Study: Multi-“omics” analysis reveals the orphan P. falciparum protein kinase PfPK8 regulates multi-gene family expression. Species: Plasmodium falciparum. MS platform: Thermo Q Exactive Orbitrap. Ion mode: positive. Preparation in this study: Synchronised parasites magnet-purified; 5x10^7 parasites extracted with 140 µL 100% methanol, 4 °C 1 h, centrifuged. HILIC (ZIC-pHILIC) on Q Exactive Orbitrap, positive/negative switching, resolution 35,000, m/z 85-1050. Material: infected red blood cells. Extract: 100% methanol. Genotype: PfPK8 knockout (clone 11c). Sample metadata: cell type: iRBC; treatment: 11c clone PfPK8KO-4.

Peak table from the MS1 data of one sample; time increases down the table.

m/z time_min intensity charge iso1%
90.185 7.54 1.4e5 - -
115.075 7.54 1.2e5 - -
149.023 7.55 1.1e6 1 11
801.684 7.55 9.4e5 1 46
90.633 7.55 5.0e5 - -
843.729 7.55 4.8e5 - -
195.065 7.55 4.8e5 1 9
839.700 7.55 3.2e5 - -
829.716 7.55 3.0e5 - -
217.107 7.55 2.8e5 - -
177.055 7.55 1.6e5 - -
195.138 7.55 1.2e5 - -
376.233 7.55 1.1e5 - -
258.134 7.57 1.3e5 - -
288.180 7.57 1.2e5 - -
841.715 7.60 8.1e5 - -
90.745 7.60 2.5e5 - -
840.702 7.60 2.1e5 - -
87.518 7.60 2.0e5 - -
141.091 7.60 1.3e5 - -
90.409 7.62 8.3e5 - -
90.521 7.62 4.4e5 - -
800.674 7.62 3.4e5 - -
362.217 7.62 2.5e5 - -
761.645 7.62 1.5e5 - -
348.202 7.63 1.3e5 - -
797.652 7.63 1.1e5 - -
437.410 7.65 2.5e5 - -
828.703 7.65 1.8e5 - -
90.185 7.65 1.5e5 - -
285.254 7.65 1.4e5 - -
123.092 7.65 1.3e5 - -
831.698 7.65 1.3e5 - -
759.637 7.66 7.9e5 1 43
799.668 7.66 7.0e5 - -
169.086 7.66 6.0e5 - -
757.622 7.66 3.5e5 1 36
87.518 7.66 2.2e5 - -
773.652 7.66 2.2e5 - -
235.913 7.66 1.9e5 - -
809.653 7.66 1.9e5 - -
90.406 7.66 1.9e5 - -
619.479 7.66 1.8e5 - -
276.144 7.66 1.7e5 - -
233.915 7.66 1.7e5 - -
725.557 7.66 1.5e5 - -
803.692 7.66 1.5e5 - -
745.620 7.66 1.5e5 - -
729.590 7.68 1.2e6 - -
706.590 7.68 9.8e5 1 24
290.160 7.68 2.5e5 - -
173.117 7.68 2.4e5 - -
175.892 7.68 1.8e5 - -
278.160 7.68 1.7e5 - -
246.170 7.68 1.7e5 - -
170.154 7.68 1.6e5 - -
87.735 7.68 1.5e5 - -
227.128 7.68 1.5e5 - -
783.637 7.68 1.3e5 1 40
341.244 7.68 1.2e5 - -
240.142 7.68 1.2e5 - -
257.138 7.68 1.1e5 - -
192.138 7.70 2.9e5 - -
123.080 7.70 2.7e5 - -
207.124 7.70 1.8e5 - -
392.228 7.70 1.6e5 - -
276.181 7.70 1.4e5 - -
246.133 7.70 1.3e5 - -
717.590 7.71 9.9e5 1 44
334.186 7.71 3.4e5 - -
129.102 7.71 3.4e5 - -
312.217 7.71 3.4e5 - -
155.107 7.71 2.9e5 - -
318.191 7.71 2.8e5 - -
221.175 7.71 2.8e5 - -
230.175 7.71 2.7e5 - -
260.149 7.71 2.2e5 - -
256.176 7.71 2.2e5 - -
393.311 7.71 1.9e5 - -
862.624 7.71 1.9e5 - -
320.170 7.71 1.8e5 - -
715.574 7.71 1.5e5 - -
143.118 7.71 1.4e5 - -
156.175 7.71 1.4e5 - -
175.096 7.71 1.4e5 - -
139.075 7.71 1.3e5 - -
213.112 7.71 1.2e5 - -
195.123 7.73 8.4e5 - -
218.139 7.73 7.2e5 - -
730.593 7.73 5.5e5 - -
202.216 7.73 2.1e5 - -
201.112 7.73 2.1e5 - -
184.075 7.73 2.0e5 - -
184.066 7.73 1.9e5 - -
114.091 7.73 1.9e5 - -
328.260 7.73 1.8e5 - -
323.233 7.73 1.6e5 - -
229.144 7.73 1.3e5 - -
198.149 7.74 1.0e6 - -
195.149 7.74 9.8e5 2 27
300.290 7.74 9.0e5 - -
428.374 7.74 7.2e5 - -
314.243 7.74 5.9e5 - -
213.160 7.74 5.3e5 - -
189.113 7.74 5.0e5 - -
313.249 7.74 4.1e5 - -
96.811 7.74 3.1e5 - -
115.086 7.74 2.8e5 - -
239.149 7.74 2.7e5 - -
583.323 7.76 9.8e5 - -
138.091 7.76 9.3e5 - -
526.314 7.76 9.1e5 - -
508.376 7.76 8.6e5 - -
439.328 7.76 6.6e5 - -
389.291 7.76 6.4e5 - -
315.228 7.76 6.4e5 - -
396.395 7.76 5.1e5 - -
555.412 7.76 4.9e5 - -
473.334 7.76 4.9e5 - -
645.306 7.76 4.7e5 - -
494.359 7.76 4.2e5 - -
151.032 7.76 3.8e5 - -
113.334 7.77 1.3e6 - -
667.511 7.77 1.0e6 - -
169.876 7.77 9.7e5 - -
668.501 7.77 8.8e5 - -
422.410 7.77 8.6e5 - -
226.144 7.77 8.3e5 - -
478.291 7.77 7.9e5 - -
527.251 7.77 7.9e5 - -
428.312 7.77 7.5e5 - -
369.238 7.77 7.3e5 - -
524.298 7.77 4.0e5 - -
324.228 7.77 3.9e5 - -
354.238 7.77 2.8e5 - -
475.325 7.79 1.3e6 - -
711.500 7.79 1.2e6 - -
168.123 7.79 1.1e6 - -
270.315 7.79 1.1e6 - -
457.339 7.79 1.1e6 - -
482.360 7.79 9.9e5 - -
520.339 7.79 9.2e5 - -
230.140 7.79 8.6e5 - -
566.427 7.79 8.4e5 - -
677.496 7.79 7.9e5 - -
695.506 7.79 7.6e5 - -
471.320 7.79 5.9e5 - -
100.109 7.79 3.9e5 - -
355.244 7.79 2.9e5 - -
273.181 7.79 2.8e5 - -
426.321 7.79 2.8e5 - -
437.313 7.79 2.4e5 - -
326.378 7.80 1.1e6 - -
451.328 7.80 1.1e6 - -
467.325 7.80 8.6e5 - -
456.245 7.80 8.2e5 - -
298.310 7.80 8.1e5 - -
500.271 7.80 7.5e5 - -
223.108 7.80 7.0e5 - -
510.392 7.80 6.9e5 - -
357.238 7.80 6.4e5 - -
215.129 7.80 5.4e5 - -
100.112 7.80 3.7e5 - -
334.752 7.80 3.1e5 - -
188.128 7.80 2.7e5 - -
211.144 7.80 2.7e5 - -
385.244 7.80 2.5e5 - -
134.081 7.82 1.2e6 - -
239.139 7.82 1.1e6 - -
347.249 7.82 8.4e5 - -
343.305 7.82 8.4e5 - -
334.259 7.82 7.6e5 - -
525.881 7.82 7.2e5 - -
330.336 7.82 7.2e5 - -
465.345 7.82 6.5e5 - -
202.144 7.82 6.3e5 - -
258.181 7.82 6.1e5 - -
447.836 7.82 5.1e5 - -
368.228 7.82 5.0e5 - -
470.262 7.82 4.4e5 - -
462.333 7.82 4.0e5 - -
272.294 7.82 3.0e5 - -
85.189 7.82 2.4e5 - -
214.144 7.82 2.1e5 - -
124.039 7.83 1.0e6 - -
442.266 7.83 9.5e5 - -
214.253 7.83 8.6e5 - -
339.251 7.83 8.5e5 2 67
227.677 7.83 7.4e5 - -
393.223 7.83 7.3e5 - -
85.064 7.83 6.5e5 - -
297.156 7.83 5.1e5 - -
342.261 7.83 5.0e5 - -
233.149 7.83 4.9e5 - -
307.213 7.83 4.7e5 - -
662.918 7.83 4.6e5 - -
265.644 7.83 4.5e5 - -
190.107 7.83 3.8e5 - -
235.173 7.83 3.7e5 - -
244.263 7.83 3.7e5 - -
225.160 7.83 3.6e5 - -
213.178 7.83 1.9e5 - -
413.791 7.85 6.1e5 - -
256.639 7.85 4.1e5 - -
253.118 7.85 3.8e5 - -
351.250 7.85 3.1e5 - -
759.573 7.87 3.6e5 - -
791.632 7.87 2.4e5 - -
167.092 7.87 2.3e5 - -
284.295 7.87 2.2e5 - -
90.409 7.87 2.0e5 - -
669.436 7.88 4.8e5 2 89
782.568 7.88 2.6e5 1 60
841.715 7.88 2.3e5 - -
785.653 7.88 2.2e5 - -
764.605 7.88 1.7e5 - -
662.294 7.88 1.1e5 - -
872.769 7.90 1.6e5 - -
632.400 7.90 1.5e5 - -
147.076 7.91 7.7e5 - -
744.553 7.91 4.9e5 1 53
784.583 7.91 4.2e5 - -
732.553 7.91 3.9e5 1 57
775.603 7.91 2.5e5 - -
801.684 7.91 2.3e5 - -
279.134 7.91 2.2e5 - -
843.728 7.91 2.1e5 1 48
810.598 7.91 1.9e5 - -
299.081 7.91 1.8e5 - -
244.174 7.91 1.6e5 - -
90.633 7.91 1.4e5 - -
690.345 7.91 1.2e5 - -
716.521 7.93 2.3e5 1 41
605.550 7.93 1.7e5 - -
538.250 7.93 1.6e5 - -
165.113 7.93 1.2e5 - -
794.571 7.93 1.1e5 - -
101.071 7.95 4.8e5 - -
300.278 7.95 1.9e5 - -
634.540 7.95 1.1e5 - -
163.042 7.96 1.2e5 - -
790.557 7.98 4.2e5 - -
141.091 7.98 1.4e5 - -
812.541 7.98 1.2e5 - -
139.075 7.98 1.1e5 - -
314.280 7.99 6.3e5 - -
640.587 7.99 5.6e5 - -
612.556 7.99 4.5e5 - -
638.572 7.99 4.2e5 1 41
204.123 7.99 2.3e5 - -
785.587 7.99 1.7e5 - -
257.150 7.99 1.6e5 - -
756.552 7.99 1.6e5 - -
876.799 7.99 1.6e5 - -
348.774 7.99 1.5e5 - -
772.584 7.99 1.4e5 - -
670.943 7.99 1.3e5 - -
276.144 7.99 1.2e5 - -
842.718 7.99 1.1e5 - -
181.122 7.99 1.1e5 - -
220.137 8.01 2.0e5 - -
776.612 8.01 1.7e5 1 30
304.175 8.01 1.7e5 - -
808.584 8.01 1.5e5 - -
157.086 8.01 1.3e5 - -
156.175 8.01 1.3e5 - -
153.091 8.01 1.2e5 - -
146.980 8.03 4.4e5 - -
720.549 8.03 3.0e5 - -
898.784 8.03 1.1e5 - -
742.536 8.04 2.6e5 1 36
235.173 8.04 2.0e5 - -
339.752 8.04 1.3e5 - -
874.783 8.04 1.2e5 - -
292.176 8.04 1.1e5 - -
692.522 8.06 2.1e5 - -
636.556 8.06 2.1e5 - -
613.559 8.06 1.8e5 - -
348.096 8.06 1.6e5 - -
235.913 8.06 1.6e5 - -
766.538 8.06 1.3e5 - -
269.161 8.08 1.2e6 - -
310.140 8.08 1.0e6 - -
144.982 8.08 9.5e5 - -
400.198 8.08 1.4e5 - -
206.139 8.08 1.2e5 - -
134.027 8.09 9.3e5 - -
234.133 8.09 2.7e5 - -
791.560 8.09 2.2e5 - -
575.246 8.09 1.6e5 - -
263.096 8.09 1.5e5 - -
332.121 8.11 1.9e5 - -
769.555 8.11 1.4e5 1 74
883.609 8.11 1.4e5 - -
274.165 8.11 1.3e5 - -
447.187 8.11 1.1e5 - -
311.143 8.13 1.7e5 - -
740.521 8.13 1.5e5 - -
654.215 8.14 1.5e5 - -
87.624 8.14 1.2e5 - -
240.142 8.14 1.1e5 - -
532.259 8.17 1.5e5 - -
320.207 8.17 1.2e5 - -
371.203 8.17 1.1e5 - -
130.966 8.23 3.0e5 - -
270.164 8.23 1.8e5 - -
132.965 8.23 1.5e5 - -
152.070 8.23 1.4e5 - -
127.075 8.23 1.1e5 - -
882.607 8.27 2.7e5 - -
260.161 8.27 1.6e5 - -
87.624 8.27 1.3e5 - -
276.181 8.27 1.1e5 - -
149.023 8.29 9.9e5 - -
403.197 8.29 8.2e5 1 23
768.551 8.29 2.7e5 - -
262.118 8.29 2.4e5 - -
148.043 8.29 2.3e5 - -
348.756 8.29 2.1e5 - -
439.181 8.29 1.7e5 - -
233.915 8.29 1.5e5 - -
835.665 8.29 1.2e5 - -
187.126 8.32 1.2e5 - -
531.255 8.34 5.1e5 - -
378.212 8.34 2.4e5 - -
155.106 8.34 1.1e5 - -
667.340 8.35 1.9e5 - -
294.206 8.35 1.3e5 - -
185.117 8.35 1.3e5 - -
340.327 8.35 1.2e5 - -
234.077 8.37 1.8e5 - -
251.069 8.40 2.3e5 - -
246.145 8.42 1.7e5 - -
97.065 8.43 1.7e5 - -
300.706 8.43 1.2e5 - -
150.027 8.43 1.1e5 - -
318.166 8.45 2.4e5 - -
220.118 8.47 3.0e5 - -
100.112 8.47 1.7e5 - -
340.315 8.48 2.5e5 - -
132.065 8.53 6.3e5 - -
146.081 8.53 6.3e5 - -
166.050 8.53 4.2e5 - -
169.086 8.53 4.1e5 - -
111.044 8.53 3.1e5 - -
130.966 8.53 3.0e5 - -
115.075 8.53 1.8e5 - -
113.060 8.53 1.6e5 - -
600.404 8.53 1.5e5 - -
189.112 8.53 1.3e5 - -
161.081 8.53 1.3e5 - -
181.122 8.53 1.1e5 - -
171.113 8.55 7.2e5 - -
418.201 8.55 7.1e5 - -
440.250 8.55 6.0e5 1 30
340.216 8.55 5.4e5 2 38
144.138 8.55 4.5e5 - -
239.080 8.55 4.4e5 - -
200.201 8.55 2.7e5 - -
457.233 8.55 2.5e5 - -
453.276 8.55 2.3e5 - -
276.196 8.55 1.9e5 - -
212.112 8.55 1.8e5 - -
290.160 8.55 1.8e5 - -
162.076 8.55 1.5e5 - -
158.154 8.55 1.4e5 - -
133.072 8.55 1.4e5 - -
356.755 8.55 1.4e5 - -
212.074 8.55 1.3e5 - -
278.160 8.55 1.3e5 - -
239.126 8.56 3.1e5 - -
340.192 8.56 1.4e5 - -
472.377 8.56 1.2e5 - -
216.179 8.56 1.2e5 - -
384.187 8.59 7.1e5 - -
101.071 8.59 2.6e5 - -
302.565 8.59 1.9e5 - -
348.775 8.59 1.6e5 - -
315.284 8.59 1.5e5 - -
119.089 8.59 1.4e5 - -
284.331 8.62 6.2e5 - -
104.071 8.62 4.2e5 - -
171.102 8.62 3.0e5 - -
216.142 8.62 2.4e5 - -
349.265 8.62 1.5e5 - -
307.213 8.62 1.3e5 - -
340.225 8.63 4.0e5 - -
207.124 8.63 1.1e5 - -
419.203 8.65 1.5e5 - -
334.161 8.65 1.3e5 - -
130.966 8.66 3.1e5 - -
227.677 8.66 2.2e5 - -
246.133 8.66 1.7e5 - -
195.065 8.66 1.2e5 - -
239.131 8.68 5.9e5 - -
377.145 8.68 2.5e5 - -
340.203 8.68 2.2e5 - -
283.070 8.68 2.0e5 - -
451.327 8.68 1.2e5 - -
90.055 8.68 1.2e5 - -
